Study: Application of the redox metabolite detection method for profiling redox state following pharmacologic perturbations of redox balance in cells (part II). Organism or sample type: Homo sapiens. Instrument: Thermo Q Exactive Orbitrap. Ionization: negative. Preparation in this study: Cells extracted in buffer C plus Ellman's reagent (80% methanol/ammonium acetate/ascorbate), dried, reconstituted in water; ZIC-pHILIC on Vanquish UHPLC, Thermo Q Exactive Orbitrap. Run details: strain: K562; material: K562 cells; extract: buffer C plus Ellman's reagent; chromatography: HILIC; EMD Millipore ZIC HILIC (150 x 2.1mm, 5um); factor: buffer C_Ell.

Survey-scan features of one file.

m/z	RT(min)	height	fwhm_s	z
416.948	4.06	1.6e6	27	-
233.977	4.06	1.5e6	4	-
277.995	4.08	2.0e6	13	-
395.008	4.10	2.6e6	15	-
212.984	4.10	2.4e6	15	-
212.018	4.10	2.1e6	17	-
184.023	4.10	2.1e6	13	-
78.906	4.10	1.8e6	11	-
159.985	4.13	2.5e6	15	-
394.923	4.13	2.4e6	10	-
306.967	4.13	2.2e6	13	-
233.986	4.13	1.1e6	6	-
257.870	4.17	3.1e6	11	-
229.998	4.17	2.2e6	8	-
258.012	4.17	2.0e6	4	-
233.977	4.17	2.0e6	6	-
394.753	4.17	1.7e6	20	-
257.948	4.17	1.5e6	11	-
110.991	4.20	4.4e7	15	-
197.481	4.20	3.2e6	28	-
395.175	4.20	1.7e6	13	-
203.995	4.24	8.6e6	47	-
261.973	4.24	6.8e6	38	1
258.008	4.24	3.6e6	4	-
395.015	4.24	2.5e6	6	-
257.932	4.24	1.8e6	8	-
234.985	4.24	1.6e6	13	-
205.974	4.28	2.7e6	17	-
394.883	4.28	1.2e6	6	-
110.991	4.31	5.2e7	28	-
153.993	4.31	1.7e7	45	-
258.999	4.31	3.9e6	9	-
395.055	4.31	1.9e6	6	-
138.986	4.35	4.4e8	28	-
122.991	4.35	5.6e7	32	-
215.995	4.35	7.0e6	47	-
245.982	4.35	5.3e6	36	-
94.996	4.35	3.5e6	40	-
241.974	4.35	2.4e6	23	-
141.985	4.35	2.2e6	11	-
257.936	4.35	1.9e6	9	-
398.957	4.38	4.6e6	49	-
106.996	4.38	3.6e6	19	-
257.955	4.38	2.8e6	6	-
350.965	4.38	2.1e6	6	-
259.963	4.38	1.7e6	13	-
394.759	4.38	1.7e6	11	-
227.000	4.38	1.4e6	6	-
257.968	4.42	2.8e7	45	-
394.944	4.42	1.3e7	21	-
124.994	4.42	1.1e7	74	-
155.000	4.42	9.0e6	38	-
261.996	4.42	4.2e6	21	-
202.987	4.42	3.2e6	30	-
259.971	4.42	2.7e6	12	-
395.016	4.42	1.6e6	6	-
276.988	4.45	1.0e7	38	-
216.979	4.45	7.8e6	51	-
155.993	4.45	6.7e6	49	-
305.971	4.45	5.7e6	36	-
258.093	4.45	4.0e6	25	-
201.021	4.45	3.7e6	47	-
87.996	4.45	3.5e6	30	-
258.030	4.45	3.5e6	8	-
87.995	4.45	2.5e6	36	-
78.906	4.45	2.2e6	36	-
88.107	4.45	1.6e6	15	-
273.977	4.47	7.4e7	47	-
277.976	4.47	7.8e6	25	-
257.982	4.49	3.8e9	48	-
259.977	4.49	3.3e8	48	1
259.984	4.49	3.1e8	48	-
197.987	4.49	1.3e8	49	-
230.990	4.49	4.5e7	48	1
231.983	4.49	3.3e7	48	-
231.990	4.49	3.1e7	47	1
227.005	4.49	2.4e7	42	1
228.013	4.49	1.9e7	45	1
213.992	4.49	1.9e7	49	-
172.023	4.49	1.4e7	45	-
135.986	4.49	6.6e6	49	-
228.979	4.49	6.6e6	5	-
174.984	4.49	5.4e6	17	-
168.984	4.49	4.8e6	32	-
214.987	4.49	4.0e6	36	-
153.989	4.49	3.5e6	25	-
174.002	4.49	3.5e6	45	-
200.013	4.49	3.1e6	47	-
87.009	4.49	2.4e6	15	-
394.753	4.49	2.3e6	11	-
262.977	4.49	2.0e6	8	-
307.112	4.49	1.1e6	6	-
303.975	4.51	5.3e7	48	-
395.995	4.51	1.6e6	28	-
275.980	4.52	8.0e7	47	1
140.982	4.52	2.3e7	47	-
138.020	4.52	1.6e7	49	-
154.985	4.52	1.4e7	55	-
274.980	4.52	1.0e7	43	-
171.988	4.52	6.6e6	32	-
162.002	4.52	6.3e6	42	-
229.959	4.52	4.2e6	13	-
185.969	4.52	3.2e6	21	-
226.009	4.52	3.1e6	11	-
395.171	4.52	2.2e6	6	-
257.960	4.54	4.3e6	25	-
321.985	4.54	3.5e6	46	-
229.987	4.56	3.6e8	48	-
199.010	4.56	2.1e7	45	-
304.979	4.56	8.0e6	48	1
123.994	4.56	5.4e6	36	-
151.981	4.56	5.0e6	47	-
123.986	4.56	3.9e6	32	-
111.994	4.56	3.6e6	17	-
124.987	4.56	3.5e6	25	-
258.090	4.56	3.3e6	16	-
184.023	4.56	3.2e6	23	-
301.012	4.56	2.5e6	23	-
262.989	4.56	2.4e6	38	-
350.965	4.56	2.1e6	8	-
261.525	4.58	1.4e6	47	-
138.986	4.59	4.7e8	23	1
152.989	4.59	2.6e8	57	1
232.974	4.59	2.2e7	48	1
394.993	4.59	1.9e7	45	-
107.991	4.59	1.4e7	61	-
230.981	4.59	1.1e7	38	-
199.983	4.59	6.5e6	47	-
171.015	4.59	6.2e6	49	-
177.979	4.59	5.1e6	40	-
98.743	4.59	4.9e6	51	-
395.008	4.59	4.3e6	17	-
139.985	4.59	4.1e6	38	-
229.998	4.59	2.5e6	8	-
258.990	4.59	2.5e6	6	-
233.986	4.59	2.0e6	24	-
235.977	4.59	1.7e6	15	-
399.961	4.59	1.3e6	8	-
394.966	4.63	2.9e9	50	1
258.985	4.63	4.9e8	48	-
790.943	4.63	3.4e8	42	1
306.986	4.63	3.1e8	48	1
169.992	4.63	1.3e8	51	1
153.997	4.63	1.2e8	51	-
122.991	4.63	6.4e7	17	-
260.988	4.63	2.9e7	47	-
205.987	4.63	1.6e7	49	-
258.000	4.63	1.2e7	35	-
198.990	4.63	1.2e7	49	-
87.885	4.63	1.2e7	38	-
233.982	4.63	1.1e7	33	-
217.987	4.63	7.0e6	47	-
256.974	4.63	5.5e6	7	-
232.986	4.63	4.8e6	22	-
258.027	4.63	2.9e6	11	-
123.999	4.63	2.6e6	25	-
395.177	4.63	2.2e6	6	-
88.105	4.63	2.1e6	32	-
258.012	4.63	2.0e6	6	-
350.987	4.63	1.8e6	8	-
196.979	4.66	4.1e7	49	-
200.018	4.66	3.1e7	47	-
260.993	4.66	2.2e7	46	-
257.970	4.66	2.1e7	45	-
242.982	4.66	1.9e7	48	1
257.963	4.66	1.1e7	42	-
244.973	4.66	9.2e6	38	-
87.883	4.66	8.9e6	42	-
394.931	4.66	7.5e6	32	-
258.004	4.66	6.3e6	31	-
201.992	4.66	5.7e6	47	-
198.002	4.66	3.8e6	45	-
197.481	4.66	2.8e6	21	-
212.018	4.66	2.4e6	8	-
395.054	4.66	2.0e6	4	-
261.980	4.68	2.5e7	48	1
261.533	4.68	1.9e6	49	-
306.967	4.68	1.2e6	12	-
350.976	4.70	7.5e7	48	1
257.996	4.70	3.1e7	45	1
394.945	4.70	1.3e7	14	-
218.104	4.70	1.0e7	13	-
204.979	4.70	9.3e6	47	-
175.010	4.70	5.1e6	49	-
225.997	4.70	4.5e6	20	-
201.002	4.70	4.4e6	51	-
185.969	4.70	4.1e6	8	-
308.991	4.70	3.9e6	35	-
164.989	4.70	3.5e6	42	-
134.007	4.70	3.3e6	45	-
277.995	4.70	3.1e6	6	-
154.963	4.70	2.7e6	13	-
286.972	4.70	2.0e6	4	-
257.935	4.73	2.7e6	18	-
82.996	4.73	2.4e6	11	-
226.009	4.73	1.9e6	7	-
394.878	4.73	1.9e6	17	-
228.996	4.73	1.8e6	7	-
307.113	4.77	1.6e7	10	1
228.127	4.77	8.0e6	10	1
